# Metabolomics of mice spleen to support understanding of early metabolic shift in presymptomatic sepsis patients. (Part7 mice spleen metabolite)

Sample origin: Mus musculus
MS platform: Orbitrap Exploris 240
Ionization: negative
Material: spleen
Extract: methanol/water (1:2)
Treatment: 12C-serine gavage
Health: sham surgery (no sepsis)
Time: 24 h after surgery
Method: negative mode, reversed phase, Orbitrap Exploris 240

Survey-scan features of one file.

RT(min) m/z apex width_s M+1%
4.84 161.850 1.0e5 15 -
4.84 219.863 9.9e4 15 -
4.84 187.873 8.5e4 15 -
4.84 209.834 8.2e4 15 -
4.84 153.913 7.6e4 23 -
4.84 148.879 6.5e4 15 -
4.84 123.878 4.7e4 15 -
4.84 228.846 4.7e4 14 -
4.84 283.856 3.8e4 15 -
4.84 521.774 3.7e4 16 -
4.85 197.902 2.8e5 23 -
4.85 309.109 2.3e5 3 -
4.85 211.918 1.5e5 23 -
4.85 238.875 9.7e4 14 -
4.85 223.902 8.7e4 26 -
4.85 303.913 7.8e4 22 -
4.85 129.867 7.8e4 16 -
4.85 255.822 7.3e4 15 -
4.85 293.885 7.3e4 15 -
4.85 248.904 7.0e4 25 -
4.85 199.805 4.3e4 15 -
4.85 242.887 3.8e4 20 -
4.86 229.874 2.7e5 26 -
4.86 195.811 6.9e4 15 -
4.86 343.199 5.2e4 3 -
4.86 515.146 4.2e4 2 -
4.87 730.365 2.3e5 3 39
4.87 219.845 2.2e5 23 -
4.87 189.870 5.0e4 15 -
4.87 213.915 4.8e4 21 -
4.87 185.884 3.9e4 24 -
4.87 484.790 3.8e4 16 -
4.89 257.819 7.9e4 15 -
4.89 203.906 5.4e4 25 -
4.89 302.172 4.2e4 3 -
4.90 601.248 9.6e4 3 -
4.90 153.900 7.7e4 26 -
4.90 163.929 5.2e4 26 -
4.90 252.916 5.1e4 21 -
4.90 91.912 5.1e4 23 -
4.90 226.900 4.9e4 21 -
4.90 125.899 3.7e4 25 -
4.91 637.343 1.6e5 3 -
4.91 231.871 1.0e5 26 -
4.91 357.225 9.0e4 3 -
4.91 199.899 8.9e4 23 -
4.91 465.787 8.1e4 23 -
4.91 695.349 8.0e4 3 -
4.91 227.905 7.0e4 15 -
4.91 348.018 4.3e4 3 -
4.91 554.720 3.8e4 15 -
4.92 315.204 1.3e5 3 -
4.92 167.928 8.1e4 22 -
4.92 358.047 7.1e4 3 -
4.92 823.443 4.7e4 3 -
4.93 351.932 1.9e5 3 -
4.93 227.067 1.8e5 3 -
4.93 466.279 1.2e5 3 -
4.93 487.234 1.2e5 3 55
4.93 353.929 1.1e5 3 -
4.93 363.958 1.1e5 3 -
4.93 815.428 1.1e5 2 -
4.93 263.044 1.0e5 3 -
4.93 133.907 8.0e4 19 -
4.93 273.073 7.5e4 3 -
4.94 518.248 2.2e5 3 -
4.94 396.026 1.5e5 3 -
4.94 385.998 1.4e5 3 -
4.94 357.251 1.2e5 3 -
4.94 618.295 1.2e5 3 -
4.94 375.969 9.9e4 3 -
4.94 643.317 9.7e4 3 -
4.94 247.962 6.7e4 23 -
4.94 455.263 6.1e4 3 -
4.94 377.966 6.0e4 3 -
4.94 409.257 6.0e4 3 -
4.94 359.157 3.8e4 5 -
4.95 336.859 2.8e5 27 -
4.95 136.910 2.7e5 26 -
4.95 170.871 2.2e5 26 -
4.95 172.868 1.6e5 25 -
4.95 128.878 1.5e5 26 -
4.95 326.830 1.2e5 25 -
4.95 189.858 9.9e4 25 -
4.95 197.890 9.0e4 25 -
4.95 138.907 8.6e4 26 -
4.95 237.934 7.5e4 13 -
4.95 193.877 7.1e4 26 -
4.95 240.855 6.7e4 27 -
4.95 308.864 5.5e4 28 -
4.95 229.902 4.4e4 15 -
4.95 316.801 3.8e4 18 -
4.96 420.225 1.1e5 3 -
4.96 92.920 6.0e4 26 -
4.97 695.421 1.3e5 3 54
4.97 723.932 1.1e5 3 65
4.97 718.424 4.7e4 3 -
4.97 766.386 4.6e4 3 -
4.99 371.981 2.9e5 3 -
4.99 325.989 2.1e5 3 18
4.99 361.953 2.0e5 3 -
4.99 337.012 2.0e5 3 -
4.99 338.015 1.5e5 3 -
4.99 326.984 1.3e5 2 -
4.99 363.950 1.1e5 3 -
4.99 524.284 9.5e4 3 -
4.99 258.146 9.0e4 3 -
4.99 373.979 8.3e4 3 -
4.99 353.057 5.1e4 2 -
4.99 482.944 4.7e4 3 -
4.99 344.051 4.0e4 3 -
5.00 289.104 2.2e5 3 -
5.00 334.081 1.4e5 3 -
5.00 300.041 9.5e4 3 -
5.00 374.011 8.0e4 3 -
5.00 386.113 7.3e4 3 -
5.00 291.021 6.8e4 3 -
5.00 419.009 5.5e4 3 -
5.00 290.013 5.3e4 3 -
5.00 373.003 4.9e4 3 -
5.00 409.988 4.4e4 3 -
5.01 261.109 1.6e5 3 -
5.01 244.130 1.2e5 3 -
5.01 290.136 5.3e4 2 -
5.01 245.097 3.9e4 3 -
5.02 324.168 1.6e5 3 -
5.02 439.195 1.4e5 3 -
5.03 385.257 6.1e4 3 -
5.03 345.214 4.8e4 3 -
5.03 358.047 4.1e4 3 -
5.03 348.018 3.8e4 3 -
5.04 366.999 8.7e4 3 -
5.04 408.002 5.7e4 3 -
5.05 589.074 1.6e5 3 -
5.05 335.061 1.5e5 3 -
5.05 588.066 1.4e5 3 -
5.05 135.032 1.0e5 3 -
5.05 429.912 1.0e5 3 12
5.05 512.929 1.0e5 3 -
5.05 635.079 9.7e4 3 -
5.05 113.989 9.2e4 4 -
5.05 326.057 8.9e4 3 -
5.05 383.043 8.1e4 3 -
5.05 431.064 6.9e4 3 -
5.05 395.932 6.3e4 3 -
5.05 624.043 6.2e4 3 -
5.05 389.943 5.9e4 3 -
5.05 511.920 4.8e4 3 -
5.05 434.986 4.6e4 3 -
5.05 466.923 4.5e4 3 -
5.05 205.035 4.1e4 13 -
5.05 397.031 3.8e4 3 -
5.05 410.001 3.7e4 3 -
5.06 427.915 1.1e5 3 -
5.06 339.838 8.3e4 53 -
5.06 414.945 6.6e4 3 -
5.06 479.984 4.1e4 3 -
5.08 272.162 1.7e5 3 -
5.08 400.256 7.0e4 3 -
5.10 943.979 5.8e4 3 103
5.10 237.934 5.4e4 8 -
5.10 357.251 4.9e4 3 -
5.10 415.231 3.9e4 5 -
5.11 396.077 2.5e5 3 -
5.11 427.007 1.5e5 2 -
5.11 345.080 1.1e5 2 -
5.11 406.949 1.1e5 3 -
5.11 486.221 8.6e4 3 -
5.11 416.978 7.8e4 3 -
5.11 428.015 7.7e4 2 -
5.11 408.946 7.1e4 2 -
5.11 103.040 5.7e4 35 -
5.11 382.010 5.5e4 3 -
5.12 332.031 1.7e5 3 -
5.12 322.003 1.4e5 3 -
5.12 311.974 1.2e5 3 -
5.12 313.971 7.0e4 3 -
5.13 327.987 2.2e5 3 -
5.13 300.042 1.0e5 3 -
5.13 492.145 6.7e4 3 -
5.13 554.222 6.5e4 3 -
5.13 301.050 6.4e4 3 -
5.13 291.021 6.1e4 3 -
5.13 290.013 5.8e4 3 -
5.13 404.005 5.6e4 3 -
5.13 414.034 4.9e4 3 -
5.13 326.997 4.8e4 3 -
5.13 344.051 4.0e4 3 -
5.13 446.980 3.6e4 3 -
5.14 237.088 2.5e5 3 -
5.14 385.257 6.8e4 3 -
5.14 413.008 6.6e4 3 -
5.14 402.980 5.7e4 3 -
5.14 332.146 4.1e4 3 -
5.15 294.110 2.2e5 3 -
5.15 207.837 2.0e5 7 -
5.15 376.066 1.3e5 3 -
5.15 161.850 7.9e4 11 -
5.15 423.037 7.3e4 3 -
5.15 197.808 6.8e4 11 -
5.15 378.039 5.6e4 3 -
5.15 293.885 4.9e4 7 -
5.17 465.211 4.8e4 3 -
5.19 310.118 2.7e5 3 -
5.19 411.920 2.6e5 3 -
5.19 365.071 2.3e5 3 -
5.19 413.917 2.2e5 3 -
5.19 388.134 1.3e5 3 -
5.19 319.066 1.1e5 3 -
5.19 212.104 1.0e5 5 -
5.19 287.055 1.0e5 3 -
5.19 312.115 8.8e4 3 -
5.19 398.950 7.7e4 3 -
5.19 415.914 7.2e4 3 -
5.19 367.047 6.7e4 3 -
5.19 379.937 5.9e4 3 -
5.19 399.008 5.9e4 3 -
5.19 453.960 5.6e4 3 -
5.19 228.960 4.8e4 14 -
5.19 419.064 4.7e4 3 -
5.19 434.926 4.6e4 3 -
5.19 496.934 4.6e4 3 -
5.19 373.948 4.5e4 3 -
5.19 394.006 4.2e4 3 -
5.19 383.977 3.9e4 3 -
5.19 408.978 3.8e4 3 -
5.19 409.078 3.8e4 3 -
5.20 210.950 5.5e4 55 -
5.22 123.902 9.3e4 17 -
5.22 553.238 8.8e4 2 -
5.23 308.125 1.8e5 3 -
5.23 402.113 1.8e5 3 -
5.23 329.220 1.4e5 3 -
5.23 287.034 1.2e5 3 -
5.23 324.097 9.0e4 3 -
5.23 275.997 7.8e4 3 -
5.23 288.120 6.1e4 3 -
5.23 351.116 5.2e4 3 -
5.23 432.964 5.1e4 2 -
5.24 313.971 2.4e5 3 -
5.24 324.000 1.5e5 3 -
5.24 286.026 1.1e5 3 -
5.24 389.990 6.0e4 3 -
5.24 277.005 5.1e4 3 -
5.24 400.019 5.0e4 3 -
5.24 371.071 5.0e4 3 -
5.24 355.235 4.1e4 4 -
5.25 412.020 2.9e5 3 -
5.25 302.066 2.0e5 3 -
5.25 400.983 1.8e5 3 -
5.25 329.085 1.6e5 3 -
5.25 390.954 1.6e5 3 -
5.25 334.077 1.2e5 3 -
5.25 392.951 9.0e4 3 -
5.25 401.991 8.7e4 2 -
5.25 366.014 7.9e4 3 -
5.25 426.931 6.0e4 3 -
5.25 402.980 5.5e4 3 -
5.25 428.928 5.5e4 3 -
5.25 343.199 4.8e4 5 -
5.26 667.281 2.5e5 3 30
5.26 362.042 6.7e4 3 -
5.26 511.945 6.5e4 3 -
5.28 255.822 7.7e4 17 -
5.28 377.964 5.5e4 3 -
5.30 205.840 1.8e5 4 -
5.30 344.183 1.4e5 3 -
5.30 375.968 1.2e5 3 -
5.30 396.026 1.0e5 3 -
5.30 331.178 1.0e5 3 -
5.30 163.847 7.9e4 4 -
5.30 385.997 7.5e4 3 -
5.31 659.301 1.1e5 3 -
5.31 460.995 1.0e5 4 -
5.31 304.028 9.9e4 3 -
5.31 357.961 8.3e4 3 -
5.31 233.097 8.2e4 3 -
5.31 348.038 6.9e4 3 -
5.31 377.979 5.8e4 3 -
5.31 332.013 3.8e4 3 -
5.32 315.065 2.3e5 3 -
5.32 341.013 2.1e5 3 -
5.32 305.036 1.9e5 3 -
5.32 314.057 1.6e5 3 -
5.32 343.010 1.2e5 3 -
5.32 331.109 8.9e4 3 -
5.32 317.065 8.5e4 3 -
5.32 358.067 7.7e4 3 -
5.32 363.011 7.2e4 3 -
5.32 307.033 6.6e4 3 -
5.32 418.021 6.1e4 3 -
5.32 558.272 5.4e4 3 -
5.32 450.967 5.4e4 2 -
5.32 383.052 5.4e4 3 -
5.32 216.137 4.5e4 3 -
5.32 364.019 4.0e4 3 -
5.33 213.088 8.3e4 4 -
5.34 295.094 2.1e5 3 -
5.34 469.949 1.7e5 3 -
5.34 357.214 1.3e5 3 -
5.34 433.973 1.2e5 3 -
5.34 373.173 1.1e5 3 -
5.34 484.937 1.1e5 3 -
5.34 397.061 1.0e5 3 -
5.34 277.083 1.0e5 3 -
5.34 412.064 8.0e4 3 -
5.34 506.916 7.7e4 3 -
5.34 494.966 6.1e4 3 -
5.34 459.997 5.3e4 3 -
5.34 387.188 4.8e4 3 -
5.35 468.942 2.9e5 3 -
5.35 309.109 2.6e5 3 -
5.35 478.970 2.6e5 3 -
5.35 488.999 2.4e5 3 -
5.35 389.168 2.3e5 3 -
5.35 444.002 2.2e5 3 -
5.35 414.272 2.0e5 3 22
5.35 470.938 1.8e5 3 -
5.35 471.946 1.1e5 3 -
5.35 589.932 1.1e5 3 -
5.35 460.045 8.4e4 3 -
5.35 504.919 6.0e4 3 -
5.35 528.953 5.4e4 3 -
5.35 774.447 4.4e4 3 -
5.35 579.903 3.7e4 3 -
5.36 521.248 2.0e5 3 -
5.36 289.104 1.8e5 3 -
5.36 437.053 1.7e5 3 -
5.36 427.024 1.2e5 3 -
5.36 511.219 1.2e5 2 -
5.36 532.264 1.2e5 3 -
5.36 416.995 1.0e5 3 -
5.36 392.055 8.3e4 3 -
5.36 578.270 7.9e4 3 -
5.36 418.992 7.2e4 3 -
5.36 780.401 6.6e4 3 -
5.36 119.908 3.6e4 14 -
5.37 380.082 2.8e5 3 13
5.37 301.131 1.2e5 3 21
5.37 411.012 1.2e5 3 -
5.37 416.847 4.7e4 27 -
5.37 103.920 3.8e4 18 -
5.38 136.910 2.8e5 26 -
5.38 312.095 2.4e5 3 -
5.38 400.983 1.6e5 3 -
5.38 390.954 1.5e5 3 -
5.38 326.830 1.4e5 10 -
5.38 248.887 1.0e5 15 -
5.38 257.914 9.5e4 27 -
5.38 392.951 9.4e4 3 -
5.38 258.916 8.8e4 19 -
5.38 163.929 6.0e4 26 -
5.38 522.753 5.6e4 3 -
5.38 153.913 5.4e4 9 -
5.38 482.790 5.3e4 29 -
5.38 159.916 4.5e4 18 -
5.38 440.263 4.5e4 3 -
5.38 152.978 4.1e4 11 -
5.40 170.871 2.5e5 19 -
5.40 515.247 1.1e5 3 -
5.40 213.915 6.6e4 9 -
5.40 133.907 6.5e4 16 -
5.40 346.162 6.5e4 3 -
5.40 364.199 6.1e4 3 -
5.40 201.889 6.1e4 9 -
5.40 328.827 5.7e4 11 -
5.40 554.720 3.9e4 15 -
5.40 204.897 3.7e4 23 -
5.41 180.900 2.9e5 19 -
5.41 229.874 2.8e5 27 -
5.41 207.837 2.6e5 5 -
5.41 205.840 2.2e5 5 -
5.41 211.918 2.0e5 9 -
5.41 221.842 1.6e5 9 -
5.41 238.858 1.1e5 26 -
5.41 167.928 1.0e5 10 -
5.41 163.847 9.4e4 5 -
5.41 134.988 9.3e4 56 -
5.41 257.819 9.1e4 7 -
5.41 197.890 8.9e4 15 -
5.41 197.808 7.4e4 9 -
5.41 219.863 7.3e4 11 -
5.41 148.879 5.8e4 6 -
5.41 819.428 5.8e4 3 -
5.41 265.851 5.8e4 9 -
5.41 207.976 5.4e4 29 -
5.41 243.890 5.1e4 9 -
5.41 213.873 4.9e4 6 -
5.41 293.885 4.7e4 11 -
5.41 141.868 4.6e4 9 -
5.41 228.846 4.4e4 7 -
5.41 252.916 4.3e4 25 -
5.41 234.924 3.9e4 15 -
5.41 165.844 3.7e4 4 -
5.42 219.845 2.2e5 9 -
5.42 231.871 1.2e5 10 -
5.42 123.902 1.1e5 7 -
5.42 161.850 9.7e4 5 -
5.42 470.237 8.8e4 3 -
5.42 209.834 8.5e4 5 -
